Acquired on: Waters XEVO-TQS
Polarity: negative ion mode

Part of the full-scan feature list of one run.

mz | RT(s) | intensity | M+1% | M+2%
220.996 | 1166 | 4.2e6 | - | -
311.646 | 1166 | 4.1e6 | - | -
95.192 | 1168 | 4.3e6 | - | -
156.591 | 1168 | 4.0e6 | - | -
135.399 | 1168 | 3.6e6 | - | -
220.740 | 1168 | 3.1e6 | - | -
311.774 | 1168 | 3.1e6 | - | -
337.188 | 1168 | 3.0e6 | - | -
308.893 | 1171 | 3.3e6 | - | -
283.862 | 1174 | 3.7e6 | - | -
184.696 | 1174 | 3.7e6 | - | -
77.009 | 1174 | 3.6e6 | - | -
336.996 | 1176 | 3.6e6 | - | -
312.286 | 1176 | 3.4e6 | - | -
366.891 | 1176 | 3.0e6 | - | -
294.937 | 1176 | 2.9e6 | - | -
213.185 | 1179 | 4.3e6 | - | -
185.336 | 1179 | 3.8e6 | - | -
288.407 | 1179 | 3.6e6 | - | -
198.717 | 1179 | 3.5e6 | - | -
116.448 | 1179 | 3.0e6 | - | -
150.637 | 1179 | 2.9e6 | - | -
155.118 | 1182 | 3.9e6 | - | -
77.137 | 1182 | 3.2e6 | - | -
297.498 | 1182 | 2.9e6 | - | -
138.152 | 1184 | 4.1e6 | - | -
280.725 | 1184 | 3.8e6 | - | -
137.640 | 1184 | 3.5e6 | - | -
269.458 | 1184 | 3.2e6 | - | -
212.801 | 1184 | 3.1e6 | - | -
336.868 | 1187 | 4.1e6 | - | -
326.177 | 1187 | 3.7e6 | - | -
159.152 | 1187 | 3.4e6 | - | -
295.129 | 1187 | 3.4e6 | - | -
312.094 | 1187 | 3.2e6 | - | -
283.990 | 1187 | 3.0e6 | - | -
255.822 | 1189 | 4.3e6 | - | -
213.313 | 1189 | 4.3e6 | - | -
151.277 | 1192 | 4.1e6 | - | -
232.711 | 1192 | 3.6e6 | - | -
242.378 | 1192 | 3.3e6 | - | -
266.449 | 1192 | 3.0e6 | - | -
288.535 | 1192 | 2.7e6 | - | -
137.768 | 1195 | 4.3e6 | - | -
221.252 | 1195 | 4.1e6 | - | -
241.738 | 1195 | 3.5e6 | - | -
276.628 | 1195 | 3.3e6 | - | -
295.193 | 1195 | 3.1e6 | - | -
337.060 | 1197 | 3.8e6 | - | -
309.277 | 1197 | 3.1e6 | - | -
281.430 | 1197 | 3.0e6 | - | -
295.001 | 1197 | 3.0e6 | - | -
326.049 | 1197 | 2.8e6 | - | -
158.832 | 1200 | 4.2e6 | - | -
137.704 | 1200 | 3.8e6 | - | -
76.945 | 1203 | 3.4e6 | - | -
212.801 | 1203 | 3.4e6 | - | -
325.857 | 1203 | 3.1e6 | - | -
280.917 | 1205 | 4.1e6 | - | -
284.374 | 1205 | 3.9e6 | - | -
283.926 | 1205 | 3.9e6 | - | -
94.616 | 1205 | 3.2e6 | - | -
185.336 | 1208 | 4.0e6 | - | -
309.597 | 1208 | 4.0e6 | - | -
312.286 | 1208 | 3.8e6 | - | -
284.182 | 1211 | 4.2e6 | - | -
199.357 | 1211 | 3.8e6 | - | -
309.085 | 1211 | 3.4e6 | - | -
255.694 | 1211 | 3.3e6 | - | -
267.986 | 1211 | 3.2e6 | - | -
94.872 | 1211 | 3.2e6 | - | -
118.689 | 1213 | 4.1e6 | - | -
284.054 | 1213 | 3.9e6 | - | -
311.966 | 1213 | 3.5e6 | - | -
352.872 | 1213 | 3.4e6 | - | -
140.585 | 1213 | 3.2e6 | - | -
295.065 | 1213 | 3.2e6 | - | -
225.221 | 1213 | 2.7e6 | - | -
76.753 | 1216 | 3.2e6 | - | -
325.921 | 1216 | 3.1e6 | - | -
274.516 | 1218 | 4.3e6 | - | -
168.627 | 1218 | 3.8e6 | - | -
169.267 | 1221 | 3.8e6 | - | -
172.596 | 1221 | 3.8e6 | - | -
241.610 | 1221 | 3.4e6 | - | -
242.378 | 1221 | 3.2e6 | - | -
339.621 | 1221 | 3.2e6 | - | -
276.948 | 1224 | 3.7e6 | - | -
171.444 | 1224 | 3.7e6 | - | -
137.640 | 1224 | 3.5e6 | - | -
324.513 | 1224 | 3.3e6 | - | -
325.665 | 1226 | 4.2e6 | - | -
248.972 | 1226 | 3.3e6 | - | -
284.310 | 1229 | 3.8e6 | - | -
155.054 | 1229 | 2.8e6 | - | -
241.674 | 1229 | 2.6e6 | - | -
268.050 | 1232 | 3.9e6 | - | -
238.857 | 1232 | 3.7e6 | - | -
159.216 | 1232 | 3.6e6 | - | -
294.873 | 1232 | 3.6e6 | - | -
158.639 | 1232 | 3.4e6 | - | -
207.872 | 1232 | 3.3e6 | - | -
185.272 | 1232 | 3.1e6 | - | -
213.121 | 1232 | 3.1e6 | - | -
212.865 | 1232 | 3.0e6 | - | -
94.744 | 1232 | 2.9e6 | - | -
311.838 | 1234 | 4.2e6 | - | -
172.724 | 1234 | 3.6e6 | - | -
238.985 | 1234 | 3.4e6 | - | -
200.765 | 1234 | 3.2e6 | - | -
326.177 | 1234 | 2.8e6 | - | -
325.985 | 1234 | 2.7e6 | - | -
277.268 | 1237 | 3.9e6 | - | -
312.158 | 1237 | 3.1e6 | - | -
283.734 | 1237 | 2.7e6 | - | -
140.649 | 1240 | 4.0e6 | - | -
268.114 | 1240 | 3.4e6 | - | -
267.538 | 1240 | 3.4e6 | - | -
268.754 | 1240 | 3.2e6 | - | -
77.073 | 1240 | 2.8e6 | - | -
280.981 | 1242 | 4.2e6 | - | -
241.930 | 1242 | 3.8e6 | - | -
337.124 | 1242 | 3.4e6 | - | -
168.563 | 1242 | 3.1e6 | - | -
256.783 | 1245 | 3.8e6 | - | -
232.711 | 1245 | 3.5e6 | - | -
198.653 | 1245 | 3.5e6 | - | -
184.696 | 1245 | 3.5e6 | - | -
94.872 | 1247 | 4.3e6 | - | -
310.365 | 1247 | 4.2e6 | - | -
199.357 | 1247 | 3.5e6 | - | -
95.128 | 1247 | 3.3e6 | - | -
242.250 | 1247 | 3.2e6 | - | -
255.950 | 1250 | 3.7e6 | - | -
118.689 | 1250 | 3.0e6 | - | -
239.049 | 1253 | 4.0e6 | - | -
241.866 | 1253 | 4.0e6 | - | -
157.423 | 1253 | 3.6e6 | - | -
226.694 | 1253 | 3.5e6 | - | -
287.319 | 1253 | 3.3e6 | - | -
137.576 | 1253 | 2.9e6 | - | -
155.118 | 1253 | 2.4e6 | - | -
221.188 | 1255 | 3.9e6 | - | -
94.936 | 1255 | 3.5e6 | - | -
295.129 | 1255 | 3.2e6 | - | -
281.045 | 1258 | 3.7e6 | - | -
274.580 | 1258 | 3.5e6 | - | -
284.246 | 1258 | 3.3e6 | - | -
267.474 | 1258 | 3.1e6 | - | -
95.000 | 1258 | 3.0e6 | - | -
299.226 | 1261 | 3.8e6 | - | -
281.173 | 1261 | 3.7e6 | - | -
212.993 | 1261 | 3.7e6 | - | -
241.610 | 1261 | 3.5e6 | - | -
241.546 | 1261 | 3.4e6 | - | -
311.646 | 1263 | 3.4e6 | - | -
158.575 | 1263 | 3.4e6 | - | -
325.985 | 1263 | 3.0e6 | - | -
326.369 | 1263 | 3.0e6 | - | -
154.862 | 1263 | 2.7e6 | - | -
352.808 | 1263 | 2.6e6 | - | -
255.886 | 1266 | 3.9e6 | - | -
256.270 | 1266 | 3.7e6 | - | -
143.082 | 1266 | 3.3e6 | - | -
311.966 | 1266 | 3.0e6 | - | -
248.844 | 1266 | 2.9e6 | - | -
238.985 | 1266 | 2.9e6 | - | -
310.429 | 1266 | 2.8e6 | - | -
309.085 | 1266 | 2.7e6 | - | -
267.858 | 1268 | 3.8e6 | - | -
142.698 | 1268 | 3.0e6 | - | -
255.694 | 1271 | 3.8e6 | - | -
326.049 | 1271 | 3.4e6 | - | -
173.172 | 1271 | 3.1e6 | - | -
119.265 | 1271 | 3.1e6 | - | -
309.021 | 1271 | 2.7e6 | - | -
246.091 | 1271 | 2.6e6 | - | -
157.423 | 1274 | 4.1e6 | - | -
309.597 | 1274 | 3.9e6 | - | -
232.647 | 1274 | 3.6e6 | - | -
264.593 | 1274 | 3.6e6 | - | -
268.690 | 1274 | 3.2e6 | - | -
197.308 | 1274 | 3.1e6 | - | -
352.936 | 1274 | 2.8e6 | - | -
236.104 | 1274 | 2.8e6 | - | -
135.399 | 1276 | 3.9e6 | - | -
172.852 | 1276 | 3.8e6 | - | -
155.054 | 1276 | 3.6e6 | - | -
172.724 | 1276 | 2.7e6 | - | -
256.975 | 1276 | 2.7e6 | - | -
325.857 | 1279 | 3.9e6 | - | -
281.237 | 1279 | 3.4e6 | - | -
267.538 | 1279 | 3.3e6 | - | -
198.717 | 1279 | 3.1e6 | - | -
172.660 | 1279 | 3.1e6 | - | -
280.917 | 1279 | 2.4e6 | - | -
233.160 | 1282 | 4.0e6 | - | -
310.365 | 1282 | 3.8e6 | - | -
198.845 | 1282 | 3.7e6 | - | -
185.272 | 1282 | 3.6e6 | - | -
142.762 | 1282 | 3.5e6 | - | -
185.977 | 1282 | 3.2e6 | - | -
312.030 | 1282 | 2.5e6 | - | -
297.370 | 1284 | 3.7e6 | - | -
293.529 | 1284 | 3.1e6 | - | -
220.740 | 1284 | 2.7e6 | - | -
231.751 | 1287 | 3.8e6 | - | -
114.528 | 1287 | 3.6e6 | - | -
248.972 | 1287 | 3.5e6 | - | -
196.668 | 1290 | 4.0e6 | - | -
281.109 | 1292 | 3.8e6 | - | -
199.293 | 1292 | 3.5e6 | - | -
172.980 | 1292 | 3.4e6 | - | -
239.177 | 1292 | 3.4e6 | - | -
299.162 | 1292 | 3.3e6 | - | -
296.666 | 1292 | 3.0e6 | - | -
137.640 | 1292 | 2.4e6 | - | -
298.970 | 1295 | 4.2e6 | - | -
221.124 | 1295 | 4.0e6 | - | -
283.734 | 1295 | 3.9e6 | - | -
185.208 | 1295 | 3.7e6 | - | -
353.192 | 1295 | 3.4e6 | - | -
232.711 | 1295 | 3.2e6 | - | -
140.585 | 1295 | 3.1e6 | - | -
311.838 | 1297 | 4.3e6 | - | -
150.893 | 1297 | 3.7e6 | - | -
159.152 | 1297 | 3.5e6 | - | -
151.085 | 1297 | 3.2e6 | - | -
242.314 | 1297 | 3.1e6 | - | -
241.546 | 1297 | 2.7e6 | - | -
255.758 | 1297 | 2.5e6 | - | -
141.289 | 1300 | 3.4e6 | - | -
241.482 | 1300 | 3.3e6 | - | -
325.793 | 1300 | 3.2e6 | - | -
339.621 | 1300 | 2.9e6 | - | -
232.839 | 1303 | 3.9e6 | - | -
196.604 | 1303 | 3.3e6 | - | -
213.185 | 1303 | 3.2e6 | - | -
232.647 | 1303 | 3.0e6 | - | -
295.001 | 1303 | 2.7e6 | - | -
158.768 | 1305 | 4.2e6 | - | -
198.973 | 1305 | 4.2e6 | - | -
184.760 | 1305 | 3.8e6 | - | -
269.330 | 1305 | 3.6e6 | - | -
245.451 | 1305 | 3.3e6 | - | -
159.216 | 1305 | 2.9e6 | - | -
294.937 | 1305 | 2.6e6 | - | -
239.113 | 1308 | 4.1e6 | - | -
268.754 | 1308 | 3.5e6 | - | -
157.423 | 1308 | 3.2e6 | - | -
154.862 | 1308 | 2.6e6 | - | -
118.753 | 1311 | 3.9e6 | - | -
227.334 | 1311 | 3.6e6 | - | -
298.906 | 1311 | 3.5e6 | - | -
137.768 | 1311 | 3.5e6 | - | -
312.094 | 1311 | 3.5e6 | - | -
325.729 | 1311 | 3.4e6 | - | -
198.909 | 1311 | 3.4e6 | - | -
311.710 | 1311 | 3.3e6 | - | -
133.607 | 1311 | 3.2e6 | - | -
312.350 | 1311 | 2.8e6 | - | -
114.464 | 1311 | 2.6e6 | - | -
268.178 | 1313 | 3.4e6 | - | -
241.738 | 1313 | 3.3e6 | - | -
268.050 | 1313 | 3.1e6 | - | -
289.368 | 1316 | 4.2e6 | - | -
242.250 | 1316 | 3.5e6 | - | -
116.576 | 1316 | 3.3e6 | - | -
326.241 | 1316 | 2.8e6 | - | -
256.334 | 1316 | 2.8e6 | - | -
243.915 | 1319 | 4.0e6 | - | -
143.018 | 1319 | 4.0e6 | - | -
235.976 | 1319 | 3.5e6 | - | -
172.852 | 1319 | 3.5e6 | - | -
231.687 | 1319 | 3.4e6 | - | -
381.167 | 1319 | 3.1e6 | - | -
275.284 | 1319 | 2.9e6 | - | -
268.306 | 1319 | 2.7e6 | - | -
299.034 | 1321 | 3.8e6 | - | -
178.550 | 1321 | 3.7e6 | - | -
274.644 | 1321 | 3.6e6 | - | -
158.639 | 1321 | 3.6e6 | - | -
168.563 | 1321 | 3.6e6 | - | -
312.222 | 1321 | 3.3e6 | - | -
185.849 | 1321 | 3.1e6 | - | -
172.788 | 1321 | 2.9e6 | - | -
239.177 | 1321 | 2.7e6 | - | -
140.649 | 1324 | 3.5e6 | - | -
119.009 | 1324 | 3.4e6 | - | -
256.462 | 1324 | 3.1e6 | - | -
276.820 | 1324 | 3.0e6 | - | -
312.158 | 1324 | 3.0e6 | - | -
256.206 | 1324 | 2.7e6 | - | -
311.966 | 1324 | 2.4e6 | - | -
274.964 | 1326 | 4.3e6 | - | -
218.115 | 1326 | 3.9e6 | - | -
277.204 | 1326 | 3.9e6 | - | -
201.278 | 1326 | 3.5e6 | - | -
312.030 | 1326 | 3.5e6 | - | -
199.165 | 1326 | 3.2e6 | - | -
297.370 | 1326 | 2.7e6 | - | -
265.425 | 1329 | 3.5e6 | - | -
235.400 | 1329 | 3.4e6 | - | -
197.308 | 1329 | 3.2e6 | - | -
235.784 | 1329 | 3.2e6 | - | -
277.268 | 1329 | 2.7e6 | - | -
235.848 | 1329 | 2.5e6 | - | -
141.225 | 1332 | 4.3e6 | - | -
185.913 | 1332 | 4.1e6 | - | -
253.005 | 1332 | 2.9e6 | - | -
382.895 | 1332 | 2.8e6 | - | -
116.448 | 1334 | 4.0e6 | - | -
138.024 | 1334 | 4.0e6 | - | -
238.857 | 1334 | 3.7e6 | - | -
172.980 | 1334 | 3.6e6 | - | -
274.516 | 1334 | 3.2e6 | - | -
310.429 | 1337 | 3.8e6 | - | -
311.902 | 1337 | 3.5e6 | - | -
382.959 | 1337 | 3.4e6 | - | -
256.590 | 1337 | 3.1e6 | - | -
185.336 | 1337 | 2.8e6 | - | -
325.857 | 1337 | 2.5e6 | - | -
290.136 | 1340 | 3.9e6 | - | -
267.794 | 1340 | 3.4e6 | - | -
221.124 | 1340 | 3.2e6 | - | -
220.740 | 1340 | 3.0e6 | - | -
218.051 | 1342 | 4.0e6 | - | -
281.045 | 1342 | 3.5e6 | - | -
248.972 | 1342 | 3.5e6 | - | -
227.398 | 1342 | 3.3e6 | - | -
269.394 | 1342 | 3.3e6 | - | -
311.710 | 1342 | 3.3e6 | - | -
137.896 | 1342 | 3.3e6 | - | -
294.873 | 1342 | 2.9e6 | - | -
267.538 | 1342 | 2.8e6 | - | -
200.573 | 1345 | 3.6e6 | - | -
173.108 | 1345 | 3.1e6 | - | -
212.993 | 1345 | 3.1e6 | - | -
241.866 | 1345 | 3.0e6 | - | -
179.382 | 1345 | 2.8e6 | - | -
186.105 | 1345 | 2.7e6 | - | -
238.921 | 1348 | 3.9e6 | - | -
226.886 | 1348 | 3.5e6 | - | -
174.837 | 1348 | 3.4e6 | - | -
268.690 | 1348 | 3.2e6 | - | -
239.049 | 1348 | 2.9e6 | - | -
118.753 | 1348 | 2.9e6 | - | -
264.017 | 1348 | 2.8e6 | - | -
294.937 | 1348 | 2.7e6 | - | -
242.314 | 1348 | 2.3e6 | - | -
185.721 | 1350 | 3.4e6 | - | -
198.845 | 1350 | 2.8e6 | - | -
276.756 | 1353 | 4.2e6 | - | -
172.852 | 1353 | 3.9e6 | - | -
199.229 | 1353 | 3.5e6 | - | -
298.650 | 1355 | 3.4e6 | - | -
143.082 | 1355 | 3.4e6 | - | -
238.729 | 1355 | 3.2e6 | - | -
232.647 | 1355 | 3.0e6 | - | -
116.448 | 1355 | 2.8e6 | - | -
116.512 | 1358 | 3.3e6 | - | -
201.342 | 1358 | 3.1e6 | - | -
220.996 | 1358 | 2.9e6 | - | -
140.585 | 1358 | 2.9e6 | - | -
241.994 | 1361 | 4.4e6 | - | -
143.210 | 1361 | 3.4e6 | - | -
277.140 | 1361 | 3.1e6 | - | -
311.582 | 1361 | 3.1e6 | - | -
241.930 | 1361 | 2.8e6 | - | -
280.917 | 1363 | 3.8e6 | - | -
242.250 | 1363 | 3.6e6 | - | -
114.528 | 1363 | 3.6e6 | - | -
353.000 | 1363 | 3.6e6 | - | -
382.703 | 1363 | 2.8e6 | - | -
311.774 | 1366 | 3.9e6 | - | -
289.880 | 1366 | 3.6e6 | - | -
281.237 | 1366 | 3.5e6 | - | -
118.817 | 1366 | 3.2e6 | - | -
217.539 | 1366 | 3.0e6 | - | -
185.272 | 1366 | 2.9e6 | - | -
172.788 | 1366 | 2.9e6 | - | -
158.575 | 1366 | 2.7e6 | - | -
374.829 | 1366 | 2.4e6 | - | -
289.688 | 1366 | 2.3e6 | - | -
175.029 | 1369 | 3.5e6 | - | -
264.017 | 1369 | 3.3e6 | - | -
184.888 | 1369 | 3.2e6 | - | -
249.100 | 1369 | 2.8e6 | - | -
274.580 | 1371 | 3.5e6 | - | -
185.849 | 1371 | 3.5e6 | - | -
217.731 | 1371 | 3.4e6 | - | -
213.121 | 1371 | 3.1e6 | - | -
138.024 | 1371 | 2.8e6 | - | -
236.104 | 1371 | 2.8e6 | - | -
235.464 | 1371 | 2.7e6 | - | -
289.560 | 1371 | 2.5e6 | - | -
241.802 | 1374 | 3.8e6 | - | -
199.101 | 1374 | 3.5e6 | - | -
172.852 | 1374 | 3.2e6 | - | -
150.957 | 1374 | 3.2e6 | - | -
